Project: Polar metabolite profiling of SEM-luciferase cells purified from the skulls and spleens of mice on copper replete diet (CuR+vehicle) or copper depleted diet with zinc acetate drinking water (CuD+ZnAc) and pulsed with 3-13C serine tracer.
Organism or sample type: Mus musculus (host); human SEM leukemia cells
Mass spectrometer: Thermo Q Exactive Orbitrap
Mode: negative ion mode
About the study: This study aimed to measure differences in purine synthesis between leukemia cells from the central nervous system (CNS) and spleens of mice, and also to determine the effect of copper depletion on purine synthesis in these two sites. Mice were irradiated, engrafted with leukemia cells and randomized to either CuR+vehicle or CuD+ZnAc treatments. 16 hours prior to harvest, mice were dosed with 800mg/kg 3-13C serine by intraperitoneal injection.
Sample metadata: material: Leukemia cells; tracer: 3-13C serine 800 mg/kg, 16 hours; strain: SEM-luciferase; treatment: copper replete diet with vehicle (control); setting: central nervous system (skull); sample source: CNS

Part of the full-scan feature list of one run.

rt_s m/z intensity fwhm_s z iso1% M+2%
569 181.992 3.2e5 9 - - -
569 149.046 3.1e5 9 - - -
570 202.073 1.7e6 30 - - -
570 888.119 1.4e6 8 - - -
570 354.022 1.4e6 9 - - -
570 274.011 1.1e6 9 - - -
570 567.044 9.5e5 7 - - -
570 129.015 8.9e5 15 - - -
570 382.046 8.3e5 21 - - -
570 290.089 8.2e5 14 - - -
570 954.129 7.4e5 5 - - -
570 86.001 6.3e5 30 - - -
570 310.032 6.3e5 10 - - -
570 372.033 4.9e5 6 - - -
570 628.123 4.9e5 6 - - -
570 435.056 4.7e5 8 - - -
570 96.960 3.9e5 13 - - -
570 226.182 3.8e5 29 - - -
570 91.717 3.8e5 29 - - -
570 215.978 3.3e5 19 - - -
570 173.083 3.0e5 8 - - -
570 154.051 2.9e5 8 - - -
571 332.040 3.6e6 13 - - -
571 539.069 3.0e6 10 1 24 -
571 323.079 2.9e6 18 1 14 -
571 140.005 1.8e6 10 - - -
571 288.050 1.4e6 13 - - -
571 292.021 1.3e6 10 - - -
571 557.080 1.1e6 14 - - -
571 464.049 9.7e5 9 - - -
571 515.106 9.6e5 7 - - -
571 708.065 8.6e5 10 - - -
571 495.041 7.0e5 9 - - -
571 254.699 5.8e5 14 - - -
571 312.027 5.0e5 15 - - -
571 189.052 4.3e5 14 - - -
571 338.027 4.2e5 7 - - -
572 481.041 2.5e6 15 2 47 -
572 190.036 1.5e6 36 - - -
572 385.053 6.5e5 18 - - -
572 473.059 2.9e5 5 - - -
572 145.012 2.9e5 6 - - -
573 140.006 2.7e6 11 - - -
573 110.025 1.3e6 185 - - -
573 261.029 5.8e5 19 - - -
573 173.046 3.4e5 11 - - -
573 259.047 2.6e5 8 - - -
575 243.028 3.8e6 14 - - -
575 755.107 2.8e6 10 1 18 -
575 270.039 1.9e6 11 - - -
575 112.988 1.9e6 36 - - -
575 350.051 1.9e6 14 - - -
575 140.020 1.3e6 19 - - -
575 614.081 7.7e5 10 - - -
575 229.084 7.1e5 14 - - -
575 773.112 6.1e5 7 - - -
575 849.086 5.9e5 11 - - -
575 193.008 5.8e5 9 - - -
575 231.052 4.7e5 21 - - -
575 140.000 4.0e5 21 - - -
575 185.004 3.6e5 10 - - -
575 177.986 3.4e5 11 - - -
575 251.042 3.4e5 16 - - -
575 249.026 2.9e5 7 - - -
576 770.104 2.4e6 9 - - -
576 381.544 2.3e6 16 - - -
576 314.029 1.7e6 13 - - -
576 585.054 1.5e6 10 - - -
576 896.122 1.5e6 11 1 32 -
576 140.056 1.2e6 11 - - -
576 316.045 1.1e6 16 - - -
576 403.557 7.1e5 15 - - -
576 695.092 6.8e5 7 - - -
576 241.961 6.1e5 14 - - -
576 98.025 5.9e5 61 - - -
576 139.969 5.5e5 17 - - -
576 510.043 5.0e5 11 - - -
576 197.972 3.9e5 8 - - -
576 78.235 3.8e5 8 - - -
576 887.159 3.7e5 7 - - -
576 568.988 3.7e5 16 - - -
576 93.904 3.4e5 6 - - -
576 153.020 2.8e5 16 - - -
577 80.965 2.4e6 8 - - -
577 141.009 2.0e6 16 - - -
577 464.099 1.4e6 15 1 18 -
577 100.041 1.4e6 32 - - -
577 726.075 9.3e5 10 - - -
577 411.060 8.4e5 13 - - -
577 282.029 8.0e5 11 - - -
577 489.995 7.9e5 16 - - -
577 455.575 4.8e5 8 - - -
577 85.005 4.7e5 45 - - -
577 219.052 4.2e5 10 - - -
577 183.013 4.2e5 54 - - -
577 149.028 4.0e5 14 - - -
577 416.146 3.9e5 10 - - -
577 144.067 2.6e5 10 - - -
578 444.034 3.8e6 13 1 9 -
578 986.134 3.7e6 8 1 24 -
578 267.074 3.1e6 13 1 16 -
578 911.123 2.1e6 9 1 60 -
578 377.035 2.1e6 11 2 34 -
578 454.573 1.5e6 18 2 30 -
578 605.119 1.3e6 13 - - -
578 867.097 7.9e5 8 - - -
578 739.105 6.6e5 9 - - -
578 880.126 3.7e5 10 - - -
578 201.041 3.4e5 11 - - -
578 95.962 3.2e5 11 - - -
578 384.132 3.0e5 9 - - -
579 275.126 2.0e6 15 1 13 -
579 771.100 1.2e6 10 1 23 -
579 629.082 1.1e6 9 - - -
579 175.989 1.0e6 14 - - -
579 630.077 9.6e5 7 - - -
579 318.988 8.8e5 11 - - -
579 555.065 7.8e5 10 - - -
579 460.008 5.9e5 11 - - -
579 228.997 5.1e5 18 - - -
579 746.140 4.0e5 9 - - -
579 233.031 3.5e5 29 - - -
579 70.259 3.2e5 7 - - -
579 199.025 3.1e5 8 - - -
579 78.234 3.0e5 9 - - -
579 211.025 2.5e5 11 - - -
580 161.994 1.3e6 17 - - -
580 154.981 6.5e5 22 - - -
580 410.029 3.1e5 9 - - -
580 233.079 2.7e5 9 - - -
582 140.007 3.3e6 13 - - -
582 943.093 2.1e6 7 1 21 -
582 217.990 1.6e6 15 - - -
582 161.010 1.2e6 76 - - -
582 231.028 8.3e5 14 - - -
582 712.059 6.0e5 5 - - -
582 382.552 5.5e5 10 - - -
582 755.079 5.4e5 8 - - -
582 140.025 4.6e5 14 - - -
582 281.054 4.1e5 30 - - -
582 370.017 4.0e5 6 - - -
582 83.025 3.9e5 87 - - -
582 168.008 3.0e5 10 - - -
583 728.054 7.4e5 5 - - -
583 868.080 5.5e5 5 1 85 -
583 285.026 3.5e5 9 - - -
583 404.059 2.9e5 9 - - -
584 520.029 3.0e6 8 - - -
584 900.049 2.8e6 6 - - -
584 400.992 2.5e6 7 - - -
584 727.058 8.2e5 7 - - -
584 542.010 7.4e5 7 - - -
584 275.945 4.7e5 18 - - -
584 562.076 4.7e5 6 - - -
584 505.066 4.1e5 13 - - -
584 154.004 4.0e5 16 - - -
584 223.026 3.9e5 8 - - -
584 586.037 3.6e5 7 - - -
584 226.182 2.1e5 18 - - -
585 259.971 3.9e6 24 - - -
585 80.965 2.3e6 23 - - -
585 424.043 1.7e6 8 - - -
585 415.038 9.1e5 9 - - -
585 197.996 9.1e5 21 - - -
585 399.045 8.2e5 14 - - -
585 201.052 7.3e5 14 - - -
585 498.968 7.3e5 8 - - -
585 825.036 7.2e5 5 - - -
585 639.989 6.8e5 6 - - -
585 118.999 5.4e5 25 - - -
585 219.063 4.7e5 14 - - -
585 153.990 4.2e5 18 - - -
585 453.090 3.5e5 13 - - -
585 104.036 3.3e5 41 - - -
585 197.972 2.5e5 8 - - -
586 476.987 3.9e6 9 - - -
586 857.007 3.4e6 6 1 19 -
586 422.028 2.4e6 10 - - -
586 954.985 2.1e6 7 - - -
586 96.966 1.1e6 5 - - -
586 410.049 1.0e6 17 1 27 -
586 737.967 6.3e5 8 - - -
586 542.995 5.4e5 8 - - -
586 524.000 5.4e5 18 - - -
586 602.989 4.5e5 9 - - -
586 453.995 4.5e5 6 - - -
586 154.051 4.1e5 30 - - -
586 764.975 3.8e5 5 - - -
586 351.095 3.4e5 32 - - -
586 781.995 2.3e5 8 - - -
587 813.964 4.3e6 9 1 12 -
587 911.941 1.7e6 9 - - -
587 304.993 1.7e6 13 - - -
587 421.056 5.8e5 13 - - -
587 596.945 5.8e5 10 - - -
587 519.033 5.7e5 14 - - -
587 126.020 5.3e5 65 - - -
587 236.998 4.1e5 29 - - -
587 226.013 3.8e5 16 - - -
587 140.977 3.7e5 17 - - -
587 685.012 3.3e5 7 - - -
587 441.071 3.1e5 10 - - -
587 238.987 3.1e5 14 - - -
587 130.040 2.7e5 22 - - -
588 307.008 1.7e6 15 - - -
588 229.013 1.6e6 17 - - -
588 194.940 6.3e5 10 - - -
588 172.026 4.5e5 50 - - -
588 792.442 3.5e5 7 - - -
588 835.945 3.2e5 8 - - -
588 164.036 2.6e5 13 - - -
590 357.949 2.4e6 20 - - -
590 98.974 2.4e6 14 - - -
590 132.947 2.2e6 16 - - -
590 273.003 1.4e6 18 - - -
590 455.926 1.3e6 16 - - -
590 370.980 3.8e5 18 - - -
590 135.971 3.7e5 9 - - -
590 219.052 2.6e5 6 - - -
590 241.036 2.1e5 7 - - -
591 531.921 4.3e6 10 - - -
591 288.998 4.1e6 15 - - -
591 770.922 2.7e6 10 - - -
591 280.037 1.4e6 26 - - -
591 103.004 1.4e6 17 - - -
591 178.941 1.2e6 14 - - -
591 694.925 9.8e5 13 - - -
591 493.947 7.3e5 18 - - -
591 245.007 6.4e5 15 - - -
591 294.929 5.7e5 10 - - -
591 84.009 4.4e5 13 - - -
591 792.902 4.3e5 10 - - -
591 437.035 3.5e5 10 - - -
591 173.046 3.5e5 40 - - -
591 236.903 3.4e5 13 - - -
591 504.059 3.1e5 10 - - -
591 279.940 2.6e5 10 - - -
592 390.902 2.4e6 11 - - -
592 198.918 1.7e6 18 - - -
592 629.901 1.3e6 9 - - -
592 134.944 8.4e5 14 - - -
592 868.899 7.2e5 9 - - -
592 463.065 7.0e5 16 - - -
592 651.882 6.8e5 8 - - -
592 455.087 6.1e5 15 - - -
592 378.014 5.2e5 10 - - -
592 232.903 4.7e5 21 - - -
592 276.085 4.6e5 15 - - -
592 343.950 4.6e5 10 - - -
592 512.824 3.9e5 9 - - -
592 414.847 3.8e5 11 - - -
592 156.031 3.6e5 91 - - -
592 153.020 2.9e5 9 - - -
592 238.002 2.8e5 5 - - -
592 228.063 2.5e5 10 - - -
593 277.944 2.9e6 17 - - -
593 412.884 2.0e6 15 - - -
593 197.996 9.3e5 31 - - -
593 475.991 7.6e5 10 - - -
593 254.914 5.9e5 17 - - -
593 553.904 5.1e5 11 - - -
593 334.881 4.9e5 15 - - -
593 494.940 4.6e5 13 - - -
593 326.990 4.6e5 9 - - -
593 187.098 4.0e5 59 - - -
593 167.989 2.7e5 22 - - -
593 488.878 2.6e5 6 - - -
593 185.970 2.5e5 15 - - -
594 314.907 4.2e6 16 - - -
594 492.944 3.8e6 20 - - -
594 270.987 1.1e6 25 - - -
594 118.952 8.3e5 33 - - -
594 518.000 5.5e5 9 - - -
594 96.995 4.4e5 18 - - -
594 224.057 3.5e5 30 - - -
594 510.861 3.1e5 9 - - -
594 240.052 3.0e5 31 - - -
595 194.997 1.4e6 10 - - -
595 261.110 8.3e5 14 - - -
595 330.881 4.5e5 18 - - -
595 392.017 4.2e5 33 - - -
595 246.074 4.1e5 16 - - -
595 505.065 3.4e5 18 - - -
595 421.041 3.3e5 16 - - -
595 261.074 3.0e5 8 - - -
595 97.974 3.0e5 11 - - -
595 428.858 2.4e5 7 - - -
596 377.019 2.3e6 9 - - -
596 259.023 2.2e6 16 - - -
596 395.029 9.5e5 9 - - -
596 336.329 7.2e5 105 - - -
596 421.027 6.2e5 14 - - -
596 423.163 3.4e5 13 - - -
596 115.040 3.2e5 93 - - -
598 357.001 6.5e5 13 - - -
598 376.022 5.9e5 10 - - -
598 303.096 4.9e5 12 - - -
598 168.044 2.8e5 15 - - -
598 409.147 2.6e5 16 - - -
598 422.076 2.2e5 7 - - -
599 177.005 7.7e5 14 - - -
599 132.973 5.7e5 16 - - -
599 185.010 4.5e5 40 - - -
599 324.066 4.4e5 13 - - -
599 149.046 3.4e5 32 - - -
599 296.983 3.0e5 16 - - -
599 321.002 2.4e5 10 - - -
600 277.034 3.3e6 14 1 9 -
600 114.020 5.7e5 13 - - -
600 336.063 5.5e5 14 - - -
600 179.065 5.4e5 12 - - -
600 184.062 5.3e5 41 - - -
600 173.082 3.1e5 8 - - -
600 136.963 3.0e5 30 - - -
600 269.213 2.9e5 10 - - -
601 319.013 4.1e6 12 1 11 -
601 332.032 2.6e6 16 - - -
601 133.009 2.3e6 10 - - -
601 401.017 2.1e6 13 1 17 -
601 133.019 2.1e6 16 - - -
601 350.042 1.3e6 15 - - -
601 318.016 1.1e6 10 - - -
601 274.142 9.3e5 16 - - -
601 337.043 5.7e5 15 - - -
601 217.031 5.1e5 12 - - -
601 96.978 4.6e5 120 - - -
601 441.071 4.0e5 14 - - -
601 163.062 3.5e5 30 - - -
601 229.987 3.3e5 38 - - -
601 156.013 3.0e5 10 - - -
601 100.012 2.4e5 13 - - -
601 118.999 2.2e5 7 - - -
602 98.490 4.3e5 15 - - -
602 293.052 3.9e5 33 - - -
602 238.978 3.8e5 17 - - -
602 342.059 3.7e5 12 - - -
602 198.018 2.3e5 8 - - -
603 222.063 1.6e6 17 - - -
603 215.033 1.3e6 14 - - -
603 225.062 1.1e6 14 - - -
603 141.020 9.0e5 24 - - -
603 320.076 8.7e5 15 - - -
603 351.028 5.9e5 21 - - -
603 393.050 4.4e5 25 - - -
603 119.017 3.9e5 12 - - -
604 252.974 9.9e5 12 - - -
604 230.992 9.8e5 10 - - -
604 201.039 5.8e5 13 - - -
604 340.205 5.1e5 109 - - -
604 159.011 4.9e5 14 - - -
604 296.016 4.7e5 12 - - -
604 259.047 4.5e5 21 - - -
604 335.033 4.2e5 14 - - -
604 395.065 3.6e5 22 - - -
604 198.005 2.8e5 21 - - -
606 351.039 4.3e6 16 1 15 -
606 125.025 1.1e6 17 - - -
606 239.078 1.1e6 17 - - -
606 299.016 1.0e6 17 - - -
606 265.057 7.6e5 17 - - -
606 318.037 6.6e5 13 - - -
606 304.038 4.3e5 14 - - -
606 247.028 3.3e5 12 - - -
606 275.038 2.9e5 9 - - -
606 465.071 2.9e5 12 - - -
607 221.061 3.6e6 15 - - -
607 170.994 2.3e6 15 - - -
607 80.965 2.3e6 23 - - -
607 133.021 1.4e6 12 - - -
607 305.033 1.1e6 17 - - -
607 461.059 8.9e5 8 - - -
607 309.048 8.4e5 18 - - -
607 308.993 6.4e5 13 - - -
607 319.038 5.9e5 13 - - -
607 407.085 4.9e5 28 - - -
607 321.065 4.8e5 12 - - -
607 86.025 4.6e5 65 - - -
607 782.031 4.2e5 8 - - -
607 301.021 3.9e5 18 - - -
607 407.065 3.7e5 6 - - -
607 195.031 3.5e5 26 - - -
607 521.061 3.4e5 14 - - -
608 307.032 1.4e6 13 - - -
608 133.025 4.3e5 15 - - -
608 172.002 3.7e5 31 - - -
608 153.020 3.3e5 16 - - -
608 171.030 3.3e5 29 - - -
608 125.901 3.0e5 12 - - -
608 400.991 2.4e5 6 - - -
608 235.046 2.4e5 20 - - -
609 317.033 4.4e6 14 - - -
609 323.063 3.2e6 30 - - -
609 315.018 1.8e6 12 - - -
609 303.037 1.6e6 23 - - -
609 316.037 1.2e6 14 - - -
609 565.015 9.1e5 12 - - -
609 738.988 4.3e5 15 - - -
609 366.041 3.9e5 15 - - -
609 144.997 3.7e5 17 - - -
609 314.021 3.5e5 10 - - -
